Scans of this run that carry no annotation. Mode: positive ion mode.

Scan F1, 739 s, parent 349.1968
# mz,I
293.1414,100
347.1930,90
347.2542,89
228.9736,49
106.0673,46
251.1296,45
132.1137,44
137.0571,43
212.9991,42
291.1549,42
249.1411,40
144.9859,39
221.1213,39
257.1335,38
331.2016,38
293.1740,37
192.0681,35
235.0947,35
289.1452,35
331.1516,35
140.1429,34
321.1806,34

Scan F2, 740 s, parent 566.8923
# mz,I
226.9501,100
158.9636,43
284.2904,19
564.3785,19
565.3729,14
282.3140,13
563.3839,11
227.9539,9
520.5799,8
565.3390,8
134.0349,7
283.3172,7
285.3022,7
564.6020,7
564.6132,6
161.9574,6
321.2435,6
109.0952,5
379.2777,5
348.2581,5
361.0390,5
459.1985,5

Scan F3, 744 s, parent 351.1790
# mz,I
349.1872,100
162.1421,47
291.1132,45
132.0787,43
190.1246,41
294.1673,41
191.0671,39
235.1345,39
246.9422,39
331.2112,38
236.1381,36
293.1471,36
123.0788,34
289.1360,34
291.1609,34
167.0600,33
143.0695,32
168.0313,32
109.0659,31
148.0713,31
333.0974,31
109.1033,29

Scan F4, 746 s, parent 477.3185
# mz,I
475.2959,100
475.3320,56
475.3655,55
475.3990,35
475.3432,32
475.2232,30
475.3532,29
123.0425,27
416.2813,22
195.0611,21
205.0841,21
307.2276,21
361.2289,21
475.4977,20
235.0882,20
291.1906,20
294.2743,20
195.1067,19
249.1835,19
403.1985,19
116.0527,19
179.1038,19

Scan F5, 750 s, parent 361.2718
# mz,I
158.9659,100
359.2097,67
303.1897,58
303.1488,47
90.9829,40
176.1091,38
305.2073,38
361.2674,36
319.1249,35
160.9713,34
121.0978,33
265.1152,32
226.9506,31
273.1802,31
253.0385,30
221.1473,29
147.0394,28
290.1505,28
221.1236,28
255.1578,28
306.1259,28
122.0942,26

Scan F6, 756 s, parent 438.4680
# mz,I
438.4650,100
186.1858,71
436.3318,34
123.0428,31
193.0863,27
333.2204,27
318.1769,24
191.1368,23
191.0983,22
237.1214,21
238.1162,20
349.1811,20
109.0623,19
164.9223,19
301.1394,19
363.1673,19
371.1591,19
301.2050,19
309.1707,19
360.2012,19
195.1754,18
219.0218,18

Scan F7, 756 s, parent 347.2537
# mz,I
122.9890,100
209.0869,84
292.1276,79
331.1840,74
291.2268,73
274.1455,68
211.0890,66
256.1608,66
277.1823,66
196.1052,65
291.1589,63
135.0859,61
212.1458,61
233.1121,61
345.1907,61
266.8426,60
224.0847,58
235.1281,58
279.1935,58
345.2517,58
220.1278,56
261.1800,56

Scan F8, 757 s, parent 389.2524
# mz,I
389.2489,100
387.2426,10
251.1253,6
301.1939,6
261.1504,5
253.1302,5
329.2536,5
279.1301,5
137.0589,5
139.0795,5
169.1248,5
221.8522,5
268.1668,5
299.2041,5
237.1066,5
123.0814,5
177.1273,5
203.1005,5
235.1268,5
371.1767,5
263.1596,4
213.1088,4

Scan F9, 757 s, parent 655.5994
# mz,I
655.5922,100
653.5857,88
653.4158,48
226.9519,29
653.3685,24
653.4684,24
279.1601,23
107.0820,22
136.1215,22
365.2075,21
541.4454,21
421.2929,20
453.4168,20
361.2662,20
450.2903,20
125.1056,19
385.2734,19
350.2079,19
388.9270,19
527.4761,19
549.6085,19
113.0554,18

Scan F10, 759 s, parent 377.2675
# mz,I
375.2426,100
241.0944,37
123.0812,34
251.1293,34
107.9658,33
374.2308,31
209.0803,30
221.1084,29
317.1681,29
223.0898,28
236.1292,28
311.1498,27
317.1965,27
305.2136,27
254.1821,26
291.1237,26
309.3514,26
318.2076,26
331.1101,25
137.0540,24
171.9654,24
191.1140,24

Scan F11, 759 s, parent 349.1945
# mz,I
347.2066,100
261.1854,95
197.1118,91
102.1013,88
191.1003,88
273.1467,88
289.1844,86
118.8630,82
250.1115,81
135.0409,79
167.0885,79
135.0922,77
290.1770,75
147.0632,74
205.1219,74
237.1150,74
248.1199,74
262.1802,74
275.1602,74
347.1473,74
211.2009,72
272.1148,72

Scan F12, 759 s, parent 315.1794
# mz,I
216.1760,100
191.0370,96
109.1013,94
184.1108,90
315.1774,87
185.1163,81
245.0694,79
313.2669,75
198.1078,71
313.2388,67
119.0822,62
120.0790,62
147.0439,62
159.1128,60
238.1214,56
152.1117,54
298.1820,52
282.2876,44
225.8181,27
313.3233,25
229.2376,10

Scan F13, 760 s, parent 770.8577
# mz,I
226.9502,100
362.9265,44
430.9161,39
522.5955,20
294.9375,16
108.0792,15
335.1981,14
768.6843,13
566.8956,12
767.6657,11
498.9061,10
634.8648,10
634.4046,10
357.9040,9
292.2195,9
477.3050,9
150.0645,9
220.7629,9
428.3206,9
711.6316,9
156.0925,9
700.6255,9

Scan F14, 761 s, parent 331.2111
# mz,I
331.2106,100
329.1892,30
201.2391,23
214.1772,21
188.0294,19
253.7584,19
240.2712,18
194.1315,17
213.1705,17
263.1267,17
189.1527,17
205.1344,16
109.1019,16
112.0128,16
131.0704,15
316.1993,15
329.1410,15
177.0538,15
190.0901,14
275.8885,14
195.1338,14
125.0192,14

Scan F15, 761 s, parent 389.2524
# mz,I
389.2518,100
331.1911,14
387.2392,10
196.1193,7
387.2092,7
169.0840,6
177.1279,6
371.1818,6
329.1590,5
357.1821,5
305.1421,5
319.1543,5
123.0818,5
177.0538,5
291.1591,5
139.0730,5
289.1419,5
332.2065,5
333.2026,5
134.0355,5
322.1731,5
130.1560,5

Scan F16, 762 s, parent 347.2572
# mz,I
345.1942,100
249.1537,90
329.1755,90
163.0364,88
247.1315,88
291.1354,88
221.1154,83
330.2758,83
256.1674,78
291.1801,77
122.0330,75
217.1234,75
255.1236,73
287.1456,73
123.0465,72
155.1765,72
307.1236,70
219.1016,68
121.0215,67
132.9891,67
180.1098,67
213.1124,67

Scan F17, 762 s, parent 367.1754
# mz,I
365.1505,100
309.1045,44
150.9781,39
297.1259,39
90.9850,39
295.1873,37
92.9740,36
365.1909,35
177.0935,34
153.0886,34
209.0698,33
251.1306,33
253.1437,33
306.1861,33
107.0865,32
181.0459,32
233.1305,32
261.1674,32
265.1063,32
303.1463,32
353.1611,31
121.0609,31

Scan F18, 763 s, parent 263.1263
# mz,I
229.8517,100
180.9852,44
211.8416,42
93.0622,41
176.1491,41
183.8417,40
201.8505,39
246.1248,37
220.0836,36
176.8445,34
187.0807,34
239.8400,33
248.1335,31
207.8742,28
241.8563,24
176.0619,23

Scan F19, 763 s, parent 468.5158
# mz,I
468.5192,100
466.4969,69
172.1163,40
451.5087,30
309.1673,29
240.2706,27
466.2702,27
253.0581,21
336.1941,21
272.0635,20
466.8087,20
158.9661,19
211.0919,19
256.2564,18
292.1923,18
387.2578,18
251.1178,18
265.0348,18
272.3065,18
295.1756,18
210.1243,17
123.0442,17

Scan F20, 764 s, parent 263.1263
# mz,I
239.8452,100
216.1010,54
107.0844,44
147.0990,41
219.8509,41
144.0791,36
149.1276,35
235.0977,35
245.1174,34
123.9599,30
261.2510,26
201.8437,22
163.0898,9
211.7924,5

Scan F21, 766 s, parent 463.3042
# mz,I
463.2992,100
461.3593,36
461.3198,33
461.2735,25
460.2975,17
158.9614,15
373.2473,13
193.0844,13
403.3261,12
461.2663,12
375.2018,11
444.3438,11
279.1143,10
195.0530,10
443.3577,10
312.3530,9
359.2197,9
235.1286,9
460.3403,9
347.1880,9
389.2325,9
276.1594,9

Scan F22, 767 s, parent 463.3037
# mz,I
463.2997,100
461.3158,26
461.3675,23
461.2711,21
109.1034,17
403.2908,15
165.0502,14
399.2835,12
405.3061,12
443.3479,11
460.2246,11
347.2537,11
343.1748,11
287.0844,10
221.1112,10
307.1482,10
259.0968,10
373.2797,10
253.1405,10
255.1553,10
391.0940,10
127.1086,9

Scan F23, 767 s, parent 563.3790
# mz,I
563.3794,100
226.9521,93
158.9648,31
561.3596,29
561.4445,22
561.4090,22
235.1282,13
305.2046,11
561.2712,11
294.9342,10
285.2965,10
317.1830,9
159.9733,9
49.0673,9
321.2412,9
181.1262,9
307.1591,9
265.1321,8
317.2200,8
560.3192,8
365.2467,8
101.0727,8

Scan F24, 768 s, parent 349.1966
# mz,I
347.2013,100
269.7639,46
217.0382,43
257.1398,42
213.1182,40
347.2797,38
235.1710,36
283.0954,36
291.2440,36
95.0853,36
211.0978,36
261.1770,36
204.1037,35
220.1339,35
338.3581,35
170.0506,34
288.1578,34
237.1039,33
277.1494,33
293.1284,33
322.2051,32
137.0174,31

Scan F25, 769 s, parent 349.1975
# mz,I
347.2028,100
112.8507,23
123.0519,23
291.1865,22
197.1437,21
124.0332,20
193.0858,20
203.9986,19
212.1374,18
289.2098,18
261.1515,18
289.1803,18
301.2296,18
303.1994,18
204.1408,17
303.1499,16
129.0526,16
221.1096,16
251.0865,16
292.1722,16
140.0842,15
286.7846,15

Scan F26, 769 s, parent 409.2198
# mz,I
407.2318,100
165.0938,67
389.2203,52
208.0867,49
343.2250,48
123.0929,47
97.0694,46
351.2071,46
407.3104,42
201.1658,41
239.1096,41
293.1426,41
54.9541,40
125.0927,38
158.9556,38
174.9363,38
178.0617,38
271.0929,38
256.2663,37
295.0746,37
137.0944,36
111.0397,35

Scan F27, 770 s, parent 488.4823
# mz,I
359.2582,100
488.4772,100
429.3070,82
486.3923,79
319.2281,69
149.0646,68
293.1487,67
158.9666,65
247.1271,65
275.2346,63
418.3098,63
329.1899,62
216.9181,61
219.1431,61
403.2438,61
213.0168,59
148.0918,58
338.1756,57
373.1635,57
376.9371,57
295.1500,56
375.2889,56

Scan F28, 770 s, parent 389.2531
# mz,I
389.2528,100
387.2376,16
189.0911,10
373.2212,9
205.0833,7
277.1564,7
287.1456,7
189.0599,6
262.2206,6
387.1903,6
273.1550,6
387.2779,6
234.0860,6
333.2745,6
162.1205,6
188.9835,6
329.1305,5
238.3014,5
277.0869,5
291.1629,5
332.3012,5
123.1195,5

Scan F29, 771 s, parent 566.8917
# mz,I
226.9523,100
158.9647,26
282.3148,19
564.3831,14
565.3676,11
530.5255,10
227.9556,9
564.6179,7
563.3773,7
533.3411,7
564.3049,7
291.1559,7
465.5177,6
510.5564,6
268.3033,6
336.9869,5
240.2837,5
520.5847,5
263.0682,5
189.0938,5
234.1255,5
303.1534,5

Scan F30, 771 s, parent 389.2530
# mz,I
389.2522,100
387.2339,11
387.1817,6
381.8448,5
297.2668,5
331.1893,4
231.8500,4
307.1777,4
188.9777,4
319.2346,4
372.2296,4
317.2551,4
233.1130,4
357.1937,4
207.0976,4
123.0797,4
254.1424,4
255.1142,4
320.1972,4
189.0927,3
231.1414,3
273.0167,3

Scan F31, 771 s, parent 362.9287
# mz,I
361.2715,100
158.9633,90
361.2331,65
226.9547,43
361.1595,27
193.0787,18
90.9776,17
303.1567,15
360.2018,15
180.9791,13
205.1231,13
234.1346,13
309.9486,12
223.0970,12
181.0443,12
111.1153,11
301.1777,11
292.2403,11
303.2089,11
305.1689,11
349.8291,11
280.8598,10

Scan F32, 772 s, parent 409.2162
# mz,I
158.9656,100
407.2116,100
407.2693,91
407.2268,80
237.1226,62
311.1517,62
147.0762,58
206.1310,54
233.1192,54
293.1879,53
299.0883,53
111.0817,52
232.1137,51
349.1966,51
226.9457,50
231.0597,50
407.3232,50
254.1392,49
317.1416,49
406.4073,49
151.1445,48
237.1532,48

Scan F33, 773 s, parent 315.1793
# mz,I
315.1767,100
278.1830,39
99.0457,37
161.0949,37
112.1219,34
299.1591,32
271.1441,31
199.1543,30
148.1297,29
195.1052,29
281.1721,29
161.0570,27
203.1769,26
149.0954,24
104.9914,23
137.1008,23
137.1334,22
313.2426,20
245.0790,18
214.1180,17
184.1110,15
113.0596,10

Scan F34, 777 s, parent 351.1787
# mz,I
349.1871,100
235.1306,69
195.1200,51
237.1285,51
349.2427,50
166.1388,45
289.2198,45
173.0591,44
351.1775,44
252.1757,40
265.1776,39
310.3095,39
109.0963,38
293.2686,38
307.2248,38
328.3434,37
179.0883,36
201.1234,36
223.0921,36
254.1105,36
293.1425,36
245.1455,36

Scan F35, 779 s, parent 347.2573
# mz,I
220.1043,100
157.1064,91
303.1912,89
211.0891,81
345.2353,78
175.0704,77
330.3082,72
189.0542,69
347.2616,69
236.0998,67
134.1023,64
260.1359,64
291.2285,63
292.1482,63
191.0654,61
345.1898,58
259.1288,53
291.1489,53
345.1503,52
248.7297,50
273.1712,50
287.1485,50

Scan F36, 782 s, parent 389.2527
# mz,I
389.2505,100
387.2329,12
387.1884,7
311.7973,5
121.0629,5
323.1808,5
135.0534,5
331.1113,5
335.1894,5
374.1859,5
162.1150,4
188.9781,4
123.0441,4
151.0219,4
147.1169,4
233.1149,4
274.1354,4
313.3420,4
373.1494,4
158.9653,4
178.9875,4
330.2463,4

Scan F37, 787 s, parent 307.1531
# mz,I
193.0844,100
143.0725,64
105.0692,49
136.0829,49
142.0791,48
238.0516,45
120.0817,37
165.0475,34
305.1610,34
238.1561,27
134.0952,25
179.0986,21
263.1231,20
95.0464,10

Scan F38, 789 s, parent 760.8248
# mz,I
226.9502,100
352.8972,53
430.9116,42
362.9210,37
420.8810,29
355.8997,26
522.5849,26
158.9644,24
284.9128,23
660.8668,23
498.8826,20
758.8416,20
216.9230,19
271.2330,17
428.1597,17
730.8359,17
183.0999,17
228.9490,17
341.0242,17
388.0408,17
137.0637,17
221.0882,17

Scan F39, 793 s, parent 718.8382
# mz,I
242.9250,100
310.9081,51
378.9000,45
362.9297,43
308.8857,40
226.9480,37
106.9481,34
175.1356,28
715.9480,28
158.9607,27
215.1357,27
150.9726,27
272.8905,26
126.0579,26
715.4173,26
545.4122,25
180.2213,24
431.9204,24
634.3270,24
716.7364,24
209.1151,23
611.4236,23

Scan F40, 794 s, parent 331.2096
# mz,I
331.2091,100
111.0538,30
273.1073,29
172.9352,23
273.1435,23
184.1149,23
218.1176,23
322.0572,23
220.9339,22
230.1940,22
164.8859,22
208.8876,22
236.8700,22
179.1140,21
240.2670,21
307.1710,20
126.1271,19
258.8554,19
260.1154,19
222.0387,17
283.1745,17
202.8734,16

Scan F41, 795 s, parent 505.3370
# mz,I
505.3311,100
220.9334,40
288.9227,39
331.2551,36
503.1962,35
115.0533,34
256.2681,31
472.3421,31
346.8777,30
503.4597,29
308.1345,28
275.0712,27
337.3651,27
365.1613,27
503.4210,27
163.1068,26
300.9448,26
400.8708,26
106.9459,25
375.2057,25
222.1158,24
273.1435,24

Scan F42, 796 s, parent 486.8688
# mz,I
220.9379,100
362.8725,82
300.9232,52
350.8973,50
392.9730,50
101.0625,45
250.9439,44
282.9060,43
407.0804,43
331.8431,42
333.1786,42
230.8891,41
382.8828,41
337.1613,40
181.0883,39
310.9156,38
429.2891,38
253.0418,37
277.1004,37
349.2550,37
139.0750,36
235.1278,36

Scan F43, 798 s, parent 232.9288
# mz,I
112.9226,100
158.9276,65
135.0560,47
130.9338,41
152.9557,40
167.0071,40
96.9263,38
134.9542,38
194.9532,38
117.0716,37
140.9251,37
115.0091,35
151.8647,35
129.8882,34
140.9112,34
137.0222,33
141.0398,32
177.0777,32
138.0562,31
182.9605,31
109.1061,30
159.9357,30

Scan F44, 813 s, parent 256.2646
# mz,I
168.9285,100
165.8985,62
205.9188,54
183.9090,53
196.0020,52
175.1677,47
197.9154,47
234.9489,46
167.8696,45
140.1711,43
177.9180,43
193.9064,43
198.9242,43
179.0427,41
185.9223,41
220.8666,39
184.9090,36
216.9237,35
167.9188,32
145.0433,31
175.1334,30
197.8846,29

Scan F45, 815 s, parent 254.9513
# mz,I
183.9140,100
168.9181,97
195.9128,89
234.9468,87
165.9872,49
198.9367,49
236.8003,48
216.9337,47
238.9183,47
198.9186,45
203.9357,45
235.9496,45
58.9394,44
201.9254,44
129.0161,43
236.9516,43
224.8837,41
118.9741,39
167.9185,39
213.9089,39
227.0888,39
239.8668,39

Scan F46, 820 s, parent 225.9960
# mz,I
120.9566,100
138.9621,88
174.9871,87
194.8974,54
210.8953,54
117.9452,53
134.9425,51
141.9346,51
97.9675,48
124.0082,47
166.9635,47
197.0736,46
100.9327,45
127.9627,45
130.9313,45
120.9207,44
139.9592,44
167.9986,44
118.9677,42
151.0049,42
184.9877,42
156.9727,40

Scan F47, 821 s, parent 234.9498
# mz,I
133.9157,100
194.7920,100
182.9173,96
194.9580,94
186.9394,90
197.0262,88
154.9882,86
172.9281,78
232.9694,78
111.9665,76
190.1422,76
99.0560,75
188.0130,75
171.9219,73
115.9655,69
136.9264,69
166.9170,69
168.9701,69
208.8512,69
192.9598,67
212.9642,65
179.8695,57

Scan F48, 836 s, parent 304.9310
# mz,I
227.8831,100
263.8979,76
208.9511,47
206.9191,43
127.9578,40
97.0690,37
192.8738,37
281.9036,34
207.8392,32
197.0618,31
197.8701,30
240.8599,30
131.0767,27
236.8703,26
185.9303,25
203.8443,23
245.8899,18
242.8502,16
87.0082,11
299.3073,9
263.9399,8
270.9443,7

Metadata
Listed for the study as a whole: Acropora, Porites
Instrument: maXis
Preparation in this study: Tissue discs extracted in 70% methanol/30% water; Bruker maXis qTOF, water-acetonitrile gradient with 0.1% formic acid, 0.5 ml/min, positive mode data-dependent MS/MS.
Sample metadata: method: maXis qTOF positive mode
Study: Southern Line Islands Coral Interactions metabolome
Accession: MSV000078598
